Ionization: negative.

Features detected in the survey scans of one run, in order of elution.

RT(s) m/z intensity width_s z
442 125.876 2.4e1 9 -
442 129.867 5.1e0 5 -
442 124.891 4.1e0 5 -
442 117.929 1.4e1 3 -
443 145.933 1.2e1 3 -
443 156.948 3.0e0 7 -
443 1925.767 2.0e0 4 -
443 119.915 5.8e0 3 -
444 100.931 1.8e1 23 -
444 153.874 7.1e0 10 -
444 155.866 5.1e0 2 -
444 127.868 1.5e1 16 -
444 135.900 7.1e0 9 -
444 784.166 2.0e0 5 -
445 159.865 1.0e1 3 -
445 218.868 9.1e0 6 -
445 146.943 1.4e1 5 -
445 158.909 3.0e0 5 -
446 134.988 1.1e1 6 -
447 242.180 1.2e1 4 -
448 101.938 1.1e1 6 -
448 242.170 9.1e0 5 -
448 117.928 1.8e1 4 -
448 123.902 6.7e0 4 -
448 141.866 6.1e0 4 -
448 229.025 5.1e0 5 -
448 129.867 3.0e0 3 -
448 563.687 2.0e0 3 -
449 102.947 2.9e1 3 -
449 173.872 1.4e1 4 -
449 199.806 2.0e0 5 -
450 447.782 2.0e0 3 -
451 146.943 1.5e1 3 -
451 476.090 3.0e0 3 -
451 545.323 3.0e0 3 -
451 134.896 9.6e0 4 -
451 172.870 7.9e0 10 -
452 122.897 8.1e0 3 -
452 112.987 6.1e0 4 -
452 170.872 5.9e0 6 -
452 127.872 1.4e1 13 -
452 135.903 7.1e0 5 -
453 125.906 8.1e0 5 -
453 161.857 7.1e0 4 -
453 143.990 5.1e0 8 -
453 128.929 3.0e0 6 -
453 225.910 2.0e0 5 -
453 102.950 2.4e1 9 -
453 925.395 2.0e0 4 -
454 103.923 1.2e1 9 -
454 101.941 8.8e0 6 -
454 344.864 2.0e0 6 -
454 144.921 1.6e1 3 -
454 134.988 9.5e0 5 -
454 173.870 7.1e0 4 -
455 457.796 4.1e0 3 -
455 252.827 2.0e0 4 -
455 145.932 1.1e1 6 -
456 100.932 1.5e1 4 -
456 162.984 1.5e1 14 -
456 217.860 1.0e1 3 -
456 865.530 3.0e0 5 -
457 458.157 7.9e0 7 -
457 208.827 4.1e0 6 -
458 125.875 2.0e1 3 1
458 103.916 1.3e1 8 -
458 112.985 7.1e0 5 -
458 105.935 3.0e0 3 -
458 173.933 2.0e0 4 -
459 172.828 6.1e0 3 -
460 145.927 1.5e1 4 -
460 215.865 5.4e0 6 -
460 570.745 2.0e0 5 -
460 134.894 1.5e1 18 -
460 217.867 1.2e1 5 -
460 135.898 1.0e1 5 -
461 178.979 1.3e1 4 -
461 125.931 1.1e1 6 -
461 119.909 5.1e0 5 -
461 142.871 2.0e0 3 -
461 206.976 2.3e1 17 -
461 555.268 3.0e0 4 -
462 186.866 3.0e0 8 -
462 118.990 8.1e0 4 -
462 216.857 6.7e0 4 -
462 182.865 4.1e0 6 -
462 1076.320 2.0e0 5 -
463 189.855 6.1e0 5 -
463 657.630 2.0e0 3 -
463 125.876 2.1e1 5 -
463 133.014 2.0e0 4 -
464 127.868 1.8e1 9 -
464 141.870 4.1e0 5 -
464 629.655 3.0e0 5 -
464 149.906 2.0e0 4 -
464 218.870 9.1e0 7 -
465 145.930 1.8e1 3 -
465 587.346 3.0e0 5 -
466 100.932 2.2e1 3 -
466 173.874 1.4e1 4 -
466 118.994 6.7e0 3 -
466 125.873 2.7e1 8 -
466 160.844 1.3e1 14 -
467 101.937 7.0e0 5 -
467 127.944 5.1e0 5 -
468 112.987 1.0e1 5 -
468 110.940 4.1e0 3 -
468 157.869 3.0e0 3 -
469 103.919 1.2e1 2 -
469 265.837 3.0e0 4 -
469 100.934 2.0e1 6 -
470 1169.303 3.0e0 7 -
470 134.989 9.1e0 3 -
470 815.454 2.0e0 3 -
471 229.021 5.1e0 3 -
471 125.933 1.0e1 6 -
471 122.894 7.1e0 6 -
471 152.901 4.1e0 4 -
471 554.683 2.0e0 3 -
472 125.877 3.0e1 12 -
472 173.874 1.4e1 7 -
472 144.923 8.8e0 4 -
472 207.830 7.1e0 3 -
472 145.929 1.1e1 6 -
472 143.987 3.0e0 4 -
472 522.699 2.0e0 4 -
473 162.983 1.2e1 3 -
473 134.984 1.1e1 2 -
473 155.873 7.1e0 5 -
473 143.864 5.1e0 9 -
473 216.860 5.1e0 6 -
473 155.866 5.1e0 7 -
474 206.969 2.2e1 3 -
474 163.854 1.4e1 6 -
474 265.828 3.0e0 3 -
474 118.989 6.1e0 4 -
476 103.922 1.4e1 8 -
476 114.946 1.3e1 5 -
476 134.990 9.1e0 4 -
476 150.912 5.1e0 7 -
476 173.926 3.0e0 6 -
476 130.936 2.0e0 4 -
476 177.907 4.1e0 4 -
477 183.012 1.3e1 4 -
477 127.937 2.0e0 3 -
477 197.807 1.0e1 5 -
478 206.973 2.0e1 10 -
478 159.878 1.0e1 4 -
478 629.658 2.0e0 4 -
478 405.281 5.1e0 4 -
478 127.912 2.5e0 5 -
479 162.984 1.1e1 5 -
479 169.876 3.5e0 4 -
479 151.927 3.0e0 6 -
479 125.872 3.1e1 6 -
479 162.980 1.4e1 7 -
479 173.869 1.3e1 4 -
479 101.935 8.1e0 6 -
479 187.974 6.1e0 5 -
480 173.874 1.4e1 4 -
480 169.910 4.1e0 6 -
480 190.927 9.1e0 4 -
480 215.862 7.1e0 5 -
481 126.876 5.1e0 5 -
481 177.861 5.1e0 2 -
482 562.104 1.3e1 10 -
482 143.993 6.1e0 5 -
482 178.978 1.0e1 4 -
483 174.959 4.1e0 4 -
483 195.922 3.0e0 3 -
484 229.022 5.1e0 5 -
484 137.899 5.1e0 8 -
484 171.932 5.1e0 2 -
484 167.873 3.0e0 6 -
484 467.785 3.0e0 2 -
484 200.843 2.0e0 4 -
484 162.844 1.2e1 3 -
484 195.922 3.0e0 3 -
485 165.908 5.1e0 6 -
485 164.022 3.0e0 3 -
486 118.990 6.1e0 3 -
486 178.842 3.0e0 6 -
486 127.872 2.2e1 9 -
486 143.986 4.1e0 4 -
487 143.867 6.1e0 4 -
487 1327.128 2.0e0 5 -
487 682.614 2.0e0 4 -
487 173.867 1.1e1 5 -
487 153.874 5.1e0 5 -
487 660.684 2.0e0 3 -
488 164.853 4.1e0 11 -
488 124.898 3.9e0 3 -
488 724.525 3.0e0 3 -
488 103.921 1.9e1 9 -
488 160.842 1.2e1 6 -
489 101.944 8.4e0 5 -
489 126.884 4.1e0 5 -
489 138.014 3.0e0 3 -
490 201.877 3.0e0 4 -
490 295.810 2.0e0 5 -
